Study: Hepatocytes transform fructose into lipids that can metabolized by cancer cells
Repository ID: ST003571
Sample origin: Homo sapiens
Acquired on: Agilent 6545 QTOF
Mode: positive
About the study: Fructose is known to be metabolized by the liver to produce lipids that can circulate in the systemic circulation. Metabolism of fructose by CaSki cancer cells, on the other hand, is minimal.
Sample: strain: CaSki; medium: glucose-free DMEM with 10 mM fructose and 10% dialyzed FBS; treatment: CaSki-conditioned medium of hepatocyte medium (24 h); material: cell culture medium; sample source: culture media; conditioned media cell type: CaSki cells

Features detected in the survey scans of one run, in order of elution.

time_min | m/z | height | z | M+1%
12.71 | 748.7 | 2.9e2 | - | -
12.72 | 391.3 | 2.7e2 | - | -
12.74 | 286.9 | 4.1e2 | - | -
12.76 | 880.7 | 3.5e2 | - | -
12.77 | 181.2 | 2.8e2 | - | -
12.78 | 593.6 | 4.9e2 | - | -
12.78 | 617.6 | 3.5e2 | - | -
12.80 | 241.2 | 5.3e2 | - | -
12.80 | 265.3 | 4.7e2 | - | -
12.81 | 621.6 | 5.9e2 | - | -
12.81 | 514.3 | 4.2e2 | - | -
12.81 | 167.1 | 3.8e2 | - | -
12.81 | 209.2 | 3.5e2 | - | -
12.82 | 163.1 | 5.5e2 | - | -
12.82 | 153.1 | 4.0e2 | - | -
12.83 | 536.4 | 5.7e2 | - | -
12.83 | 177.2 | 4.3e2 | - | -
12.83 | 593.6 | 3.3e2 | - | -
12.87 | 593.6 | 2.8e2 | - | -
12.93 | 792.8 | 3.4e2 | - | -
12.96 | 848.5 | 5.4e2 | - | -
12.96 | 936.6 | 2.9e2 | - | -
12.97 | 836.8 | 2.9e2 | - | -
13.00 | 880.7 | 3.0e2 | - | -
13.00 | 796.6 | 2.9e2 | - | -
13.00 | 792.8 | 4.3e2 | - | -
13.01 | 704.3 | 3.7e2 | - | -
13.03 | 660.8 | 5.5e2 | - | -
13.05 | 236.9 | 3.7e2 | - | -
13.05 | 508.5 | 3.0e2 | - | -
13.05 | 770.8 | 2.8e2 | - | -
13.06 | 304.3 | 5.7e2 | - | -
13.07 | 729.2 | 4.5e2 | - | -
13.07 | 836.7 | 3.5e2 | - | -
13.15 | 616.5 | 4.1e2 | - | -
13.15 | 836.8 | 3.7e2 | - | -
13.18 | 892.5 | 3.1e2 | - | -
13.19 | 254.2 | 6.2e2 | - | -
13.19 | 303.3 | 5.1e2 | - | -
13.19 | 322.3 | 5.0e2 | - | -
13.19 | 796.6 | 2.8e2 | - | -
13.20 | 226.2 | 5.9e2 | - | -
13.20 | 198.2 | 4.8e2 | - | -
13.20 | 660.5 | 3.8e2 | - | -
13.20 | 382.4 | 3.7e2 | - | -
13.20 | 268.3 | 6.0e2 | - | -
13.20 | 716.4 | 2.6e2 | - | -
13.21 | 170.2 | 4.5e2 | - | -
13.21 | 184.2 | 4.5e2 | - | -
13.22 | 156.1 | 5.8e2 | - | -
13.22 | 212.2 | 5.3e2 | - | -
13.22 | 240.2 | 4.3e2 | - | -
13.24 | 224.9 | 4.2e2 | - | -
13.25 | 420.3 | 3.4e2 | - | -
13.26 | 704.5 | 3.1e2 | - | -
13.28 | 669.4 | 4.8e2 | - | -
13.29 | 625.4 | 5.2e2 | - | -
13.29 | 770.8 | 3.5e2 | - | -
13.29 | 236.9 | 2.7e2 | - | -
13.30 | 726.5 | 5.8e2 | - | -
13.32 | 836.8 | 3.3e2 | - | -
13.33 | 456.8 | 4.3e2 | - | -
13.34 | 286.9 | 3.8e2 | - | -
13.34 | 936.6 | 2.8e2 | - | -
13.35 | 880.7 | 2.7e2 | - | -
13.36 | 814.8 | 3.3e2 | - | -
13.37 | 224.9 | 4.7e2 | - | -
13.37 | 858.7 | 3.4e2 | - | -
13.37 | 440.4 | 2.8e2 | - | -
13.38 | 804.5 | 4.8e2 | - | -
13.41 | 752.6 | 4.3e2 | - | -
13.41 | 457.3 | 2.9e2 | - | -
13.43 | 484.4 | 3.4e2 | - | -
13.44 | 374.9 | 3.0e2 | - | -
13.44 | 700.4 | 2.8e2 | - | -
13.44 | 520.4 | 5.5e2 | - | -
13.44 | 682.8 | 4.9e2 | - | -
13.44 | 442.3 | 4.9e2 | - | -
13.44 | 616.5 | 4.6e2 | - | -
13.47 | 892.5 | 3.9e2 | - | -
13.47 | 936.6 | 3.0e2 | - | -
13.49 | 716.4 | 3.9e2 | - | -
13.51 | 484.8 | 2.7e2 | - | -
13.55 | 236.9 | 3.5e2 | - | -
13.55 | 792.8 | 2.7e2 | - | -
13.56 | 507.4 | 5.8e2 | - | -
13.57 | 814.8 | 2.4e2 | - | -
13.58 | 704.5 | 3.2e2 | - | -
13.63 | 547.5 | 3.3e2 | - | -
13.65 | 484.4 | 3.3e2 | - | -
13.67 | 456.8 | 3.7e2 | - | -
13.68 | 374.9 | 3.6e2 | - | -
13.68 | 708.6 | 3.2e2 | - | -
13.69 | 892.5 | 3.2e2 | - | -
13.73 | 360.3 | 3.3e2 | - | -
13.74 | 528.4 | 4.1e2 | - | -
13.74 | 434.8 | 3.6e2 | - | -
13.76 | 332.3 | 3.1e2 | - | -
13.77 | 579.5 | 5.9e2 | - | -
13.80 | 660.5 | 4.0e2 | - | -
13.82 | 572.4 | 5.0e2 | - | -
13.86 | 352.4 | 5.5e2 | - | -
13.86 | 848.5 | 4.0e2 | - | -
13.90 | 224.9 | 5.7e2 | - | -
13.91 | 716.4 | 4.9e2 | - | -
13.91 | 236.9 | 3.9e2 | - | -
13.91 | 456.8 | 3.5e2 | - | -
13.92 | 374.9 | 4.0e2 | - | -
13.92 | 682.8 | 4.5e2 | - | -
13.92 | 163.0 | 3.2e2 | - | -
13.93 | 352.9 | 3.1e2 | - | -
13.94 | 214.9 | 2.8e2 | - | -
13.99 | 305.3 | 3.3e2 | - | -
14.00 | 892.5 | 3.1e2 | - | -
14.02 | 704.5 | 2.9e2 | - | -
14.02 | 284.3 | 3.4e2 | - | -
14.02 | 484.4 | 3.3e2 | - | -
14.05 | 660.5 | 3.7e2 | - | -
14.09 | 572.9 | 4.0e2 | - | -
14.09 | 366.4 | 3.6e2 | - | -
14.12 | 704.5 | 3.4e2 | - | -
14.13 | 467.4 | 2.4e2 | - | -
14.15 | 440.4 | 2.7e2 | - | -
14.18 | 842.6 | 5.2e2 | 1 | 75
14.18 | 284.3 | 4.3e2 | - | -
14.19 | 434.8 | 3.5e2 | - | -
14.21 | 804.5 | 4.2e2 | - | -
14.21 | 660.5 | 3.8e2 | - | -
14.22 | 716.4 | 2.6e2 | - | -
14.34 | 434.8 | 3.3e2 | - | -
14.34 | 572.9 | 3.0e2 | - | -
14.35 | 163.0 | 3.2e2 | - | -
14.36 | 892.5 | 3.5e2 | - | -
14.39 | 330.3 | 4.0e2 | - | -
14.42 | 284.3 | 3.8e2 | - | -
14.43 | 456.8 | 3.3e2 | - | -
14.45 | 716.4 | 3.3e2 | - | -
14.46 | 660.5 | 3.6e2 | - | -
14.51 | 456.8 | 3.0e2 | - | -
14.53 | 572.9 | 3.5e2 | - | -
14.53 | 751.6 | 3.3e2 | - | -
14.55 | 284.3 | 3.5e2 | - | -
14.55 | 704.5 | 3.2e2 | - | -
14.65 | 778.2 | 3.0e2 | - | -
14.65 | 803.2 | 3.9e2 | - | -
14.65 | 594.8 | 3.7e2 | - | -
14.66 | 776.2 | 5.4e2 | 1 | 66
14.66 | 805.2 | 3.3e2 | - | -
14.67 | 332.3 | 4.8e2 | - | -
14.70 | 541.4 | 4.7e2 | - | -
14.70 | 892.5 | 2.9e2 | - | -
14.71 | 519.4 | 5.1e2 | - | -
14.71 | 824.6 | 3.2e2 | - | -
14.72 | 606.5 | 4.3e2 | - | -
14.75 | 848.5 | 3.6e2 | - | -
14.76 | 682.8 | 3.9e2 | - | -
14.76 | 284.3 | 3.6e2 | - | -
14.76 | 319.3 | 2.9e2 | - | -
14.80 | 621.6 | 4.4e2 | - | -
14.80 | 378.3 | 4.2e2 | - | -
14.80 | 484.4 | 4.2e2 | - | -
14.80 | 551.3 | 4.2e2 | - | -
14.82 | 568.4 | 5.9e2 | - | -
14.82 | 727.7 | 4.3e2 | 1 | 59
14.82 | 572.4 | 4.3e2 | - | -
14.83 | 653.5 | 4.4e2 | - | -
14.84 | 389.4 | 5.3e2 | - | -
14.84 | 449.4 | 2.8e2 | - | -
14.85 | 660.7 | 3.9e2 | - | -
14.89 | 227.0 | 3.6e2 | - | -
14.95 | 780.6 | 5.1e2 | - | -
14.95 | 754.6 | 4.2e2 | - | -
14.95 | 660.5 | 3.7e2 | - | -
14.97 | 691.4 | 4.7e2 | - | -
14.97 | 653.4 | 4.5e2 | - | -
14.97 | 697.5 | 4.5e2 | 1 | 56
14.98 | 675.4 | 4.4e2 | - | -
14.99 | 304.3 | 5.7e2 | - | -
14.99 | 711.5 | 3.9e2 | - | -
15.04 | 227.0 | 3.2e2 | - | -
15.04 | 449.4 | 3.6e2 | - | -
15.04 | 716.4 | 3.2e2 | - | -
15.08 | 286.9 | 6.1e2 | - | -
15.09 | 748.5 | 2.6e2 | - | -
15.11 | 848.5 | 3.9e2 | - | -
15.16 | 528.4 | 4.3e2 | - | -
15.16 | 736.6 | 3.8e2 | - | -
15.18 | 704.5 | 3.1e2 | - | -
15.18 | 744.5 | 2.4e2 | - | -
15.21 | 284.3 | 3.1e2 | - | -
15.23 | 594.8 | 2.5e2 | - | -
15.24 | 864.5 | 2.7e2 | - | -
15.27 | 716.4 | 3.3e2 | - | -
15.28 | 224.9 | 4.0e2 | - | -
15.28 | 572.4 | 3.9e2 | - | -
15.28 | 554.4 | 5.2e2 | - | -
15.31 | 936.6 | 2.6e2 | - | -
15.33 | 319.3 | 4.4e2 | - | -
15.34 | 585.4 | 4.4e2 | - | -
15.34 | 704.5 | 3.4e2 | - | -
15.37 | 892.5 | 2.9e2 | - | -
15.38 | 333.3 | 3.3e2 | - | -
15.38 | 224.9 | 4.2e2 | - | -
15.43 | 422.4 | 5.0e2 | - | -
15.46 | 447.3 | 3.9e2 | - | -
15.48 | 542.4 | 4.2e2 | - | -
15.51 | 804.5 | 4.4e2 | - | -
15.51 | 551.5 | 3.6e2 | - | -
15.52 | 502.4 | 6.3e2 | - | -
15.53 | 565.5 | 2.4e2 | - | -
15.53 | 464.4 | 3.4e2 | - | -
15.54 | 224.9 | 4.3e2 | - | -
15.54 | 486.4 | 4.0e2 | - | -
15.56 | 551.5 | 3.7e2 | - | -
15.56 | 528.4 | 3.3e2 | - | -
15.57 | 660.5 | 4.2e2 | - | -
15.59 | 704.5 | 2.7e2 | - | -
15.66 | 484.4 | 4.2e2 | - | -
15.72 | 716.4 | 3.7e2 | - | -
15.72 | 163.0 | 3.1e2 | - | -
15.72 | 284.3 | 3.0e2 | - | -
15.73 | 346.3 | 5.2e2 | - | -
15.74 | 304.3 | 3.0e2 | - | -
15.90 | 288.9 | 2.8e2 | - | -
15.90 | 284.3 | 2.6e2 | - | -
15.91 | 224.9 | 4.9e2 | - | -
15.91 | 892.5 | 3.5e2 | - | -
15.92 | 484.4 | 3.5e2 | - | -
15.95 | 852.7 | 4.1e2 | - | -
15.96 | 850.3 | 3.7e2 | 1 | 76
15.98 | 908.6 | 2.5e2 | - | -
16.00 | 396.9 | 3.7e2 | - | -
16.01 | 304.3 | 3.9e2 | - | -
16.02 | 704.5 | 3.3e2 | - | -
16.04 | 528.4 | 3.8e2 | - | -
16.08 | 484.4 | 3.9e2 | - | -
16.12 | 716.4 | 3.6e2 | - | -
16.12 | 440.4 | 3.0e2 | - | -
16.14 | 704.5 | 4.2e2 | - | -
16.16 | 660.5 | 3.8e2 | - | -
16.17 | 346.3 | 3.8e2 | - | -
16.19 | 528.4 | 3.8e2 | - | -
16.21 | 284.3 | 4.6e2 | - | -
16.21 | 808.7 | 4.6e2 | 1 | 63
16.22 | 385.3 | 4.6e2 | - | -
16.22 | 820.5 | 2.7e2 | - | -
16.26 | 163.0 | 2.5e2 | - | -
16.30 | 936.6 | 2.9e2 | - | -
16.30 | 522.6 | 4.8e2 | - | -
16.34 | 704.5 | 2.6e2 | - | -
16.37 | 484.4 | 3.9e2 | - | -
16.45 | 284.3 | 3.1e2 | - | -
16.46 | 748.5 | 2.7e2 | - | -
16.47 | 616.5 | 4.5e2 | - | -
16.49 | 572.4 | 4.8e2 | - | -
16.50 | 332.3 | 5.1e2 | - | -
16.50 | 704.5 | 3.4e2 | - | -
16.51 | 716.4 | 3.8e2 | - | -
16.52 | 892.5 | 3.6e2 | - | -
16.53 | 764.6 | 4.3e2 | - | -
16.55 | 864.5 | 2.7e2 | - | -
16.59 | 619.4 | 3.9e2 | - | -
16.59 | 641.5 | 3.1e2 | - | -
16.60 | 288.9 | 3.4e2 | - | -
16.62 | 390.4 | 4.6e2 | - | -
16.62 | 501.4 | 3.3e2 | - | -
16.63 | 677.6 | 4.8e2 | - | -
16.67 | 748.5 | 2.8e2 | - | -
16.69 | 304.3 | 4.7e2 | - | -
16.72 | 668.6 | 3.4e2 | - | -
16.74 | 359.4 | 2.7e2 | - | -
16.74 | 288.9 | 2.7e2 | - | -
16.76 | 848.5 | 3.7e2 | - | -
16.77 | 224.9 | 3.4e2 | - | -
16.78 | 704.5 | 3.7e2 | - | -
16.84 | 418.9 | 3.3e2 | - | -
16.86 | 716.4 | 3.6e2 | - | -
16.89 | 288.9 | 3.5e2 | - | -
16.89 | 304.3 | 3.3e2 | - | -
16.90 | 704.5 | 3.8e2 | - | -
17.01 | 936.6 | 3.2e2 | - | -
17.02 | 304.3 | 6.5e2 | - | -
17.02 | 716.4 | 4.3e2 | - | -
17.02 | 486.4 | 4.0e2 | - | -
17.03 | 686.6 | 5.5e2 | - | -
17.04 | 263.2 | 5.7e2 | - | -
17.04 | 170.2 | 4.5e2 | - | -
17.05 | 746.6 | 4.0e2 | - | -
17.05 | 484.4 | 3.7e2 | - | -
17.06 | 1199.8 | 5.9e2 | 1 | 87
17.07 | 285.3 | 6.0e2 | - | -
17.07 | 566.6 | 5.9e2 | - | -
17.07 | 648.6 | 4.9e2 | - | -
17.07 | 651.6 | 4.7e2 | - | -
17.07 | 509.5 | 4.2e2 | - | -
17.07 | 751.5 | 3.9e2 | - | -
17.07 | 226.2 | 3.3e2 | - | -
17.07 | 748.5 | 3.2e2 | - | -
17.08 | 597.5 | 5.8e2 | - | -
17.08 | 391.3 | 4.5e2 | - | -
17.08 | 639.6 | 3.0e2 | - | -
17.09 | 772.6 | 5.2e2 | 1 | 59
17.09 | 156.1 | 4.9e2 | - | -
17.09 | 198.2 | 4.8e2 | - | -
17.09 | 590.5 | 4.4e2 | - | -
17.09 | 247.2 | 3.1e2 | - | -
17.10 | 212.2 | 4.2e2 | - | -
17.11 | 371.3 | 5.9e2 | - | -
17.11 | 288.9 | 4.6e2 | - | -
17.11 | 700.4 | 3.6e2 | - | -
17.12 | 360.4 | 4.4e2 | - | -
17.12 | 427.4 | 3.5e2 | - | -
17.12 | 537.5 | 3.1e2 | - | -
17.13 | 616.5 | 4.5e2 | - | -
17.14 | 788.5 | 2.4e2 | - | -
17.15 | 440.4 | 4.3e2 | - | -
17.15 | 864.5 | 2.6e2 | - | -
17.17 | 515.4 | 3.0e2 | - | -
17.18 | 672.4 | 2.5e2 | - | -
17.18 | 286.9 | 3.8e2 | - | -
17.23 | 708.5 | 5.1e2 | 1 | 66
17.23 | 634.5 | 4.3e2 | - | -
17.25 | 547.4 | 3.4e2 | - | -
17.26 | 936.6 | 3.1e2 | - | -
17.27 | 164.9 | 4.6e2 | - | -
17.27 | 501.4 | 3.4e2 | - | -
17.28 | 651.6 | 4.5e2 | - | -
17.29 | 665.6 | 4.7e2 | - | -
17.29 | 583.5 | 3.7e2 | - | -
17.30 | 440.4 | 3.1e2 | - | -
17.31 | 650.6 | 5.9e2 | - | -
17.31 | 892.5 | 4.5e2 | - | -
17.32 | 631.5 | 5.6e2 | - | -
17.32 | 284.3 | 3.1e2 | - | -
17.32 | 580.5 | 2.4e2 | - | -
17.33 | 288.9 | 4.3e2 | - | -
17.35 | 704.5 | 4.1e2 | - | -
17.36 | 761.6 | 4.2e2 | - | -
17.37 | 528.4 | 5.1e2 | - | -
17.37 | 848.5 | 4.2e2 | - | -
17.39 | 164.9 | 3.1e2 | - | -
17.40 | 687.6 | 5.8e2 | - | -
17.40 | 660.5 | 4.7e2 | - | -
17.40 | 304.3 | 3.9e2 | - | -
17.42 | 792.6 | 2.8e2 | - | -
17.42 | 836.7 | 2.6e2 | - | -
17.47 | 484.4 | 5.0e2 | - | -
17.47 | 530.4 | 4.2e2 | - | -
17.49 | 810.6 | 4.0e2 | - | -
17.56 | 164.9 | 3.0e2 | - | -
17.57 | 492.4 | 5.3e2 | - | -
17.57 | 286.9 | 4.1e2 | - | -
17.57 | 520.4 | 3.7e2 | - | -
17.58 | 704.5 | 3.4e2 | - | -
17.61 | 360.4 | 4.8e2 | - | -
17.64 | 304.3 | 3.2e2 | - | -
17.66 | 892.5 | 3.4e2 | - | -
17.68 | 164.9 | 3.4e2 | - | -
17.69 | 748.5 | 2.4e2 | - | -
17.71 | 672.4 | 2.6e2 | - | -
17.75 | 936.6 | 2.5e2 | - | -
17.76 | 216.9 | 3.3e2 | - | -
17.86 | 643.3 | 6.4e2 | - | -
17.87 | 672.4 | 3.4e2 | - | -
17.88 | 748.5 | 4.1e2 | - | -
17.88 | 716.4 | 3.1e2 | - | -
17.88 | 286.9 | 3.0e2 | - | -
17.89 | 284.3 | 3.2e2 | - | -
17.90 | 936.6 | 3.1e2 | - | -
17.90 | 283.3 | 6.4e2 | - | -
17.93 | 164.9 | 3.6e2 | - | -
17.98 | 892.5 | 3.1e2 | - | -
17.99 | 792.6 | 2.9e2 | - | -
18.00 | 440.4 | 2.9e2 | - | -
18.03 | 586.5 | 4.2e2 | - | -
18.04 | 286.9 | 3.6e2 | - | -
18.05 | 601.4 | 3.5e2 | - | -
18.05 | 664.6 | 3.4e2 | - | -
18.09 | 199.0 | 3.6e2 | - | -
18.10 | 775.7 | 2.6e2 | - | -
18.11 | 748.5 | 2.7e2 | - | -
18.12 | 762.6 | 4.4e2 | - | -
18.22 | 284.3 | 2.7e2 | - | -
18.23 | 286.9 | 3.5e2 | - | -
18.25 | 716.4 | 3.2e2 | - | -
18.34 | 413.4 | 3.5e2 | - | -
18.36 | 716.4 | 3.4e2 | - | -
18.42 | 848.5 | 4.3e2 | - | -
18.42 | 374.4 | 3.3e2 | - | -
18.44 | 589.4 | 5.0e2 | - | -
18.44 | 286.9 | 3.4e2 | - | -
18.45 | 304.3 | 2.8e2 | - | -
18.47 | 748.5 | 2.8e2 | - | -
18.48 | 704.5 | 4.1e2 | - | -
18.54 | 216.9 | 3.7e2 | - | -
18.55 | 778.7 | 4.3e2 | - | -
18.58 | 675.5 | 4.7e2 | - | -
18.58 | 716.4 | 4.0e2 | - | -
18.58 | 515.4 | 3.5e2 | - | -
18.58 | 288.9 | 4.7e2 | - | -
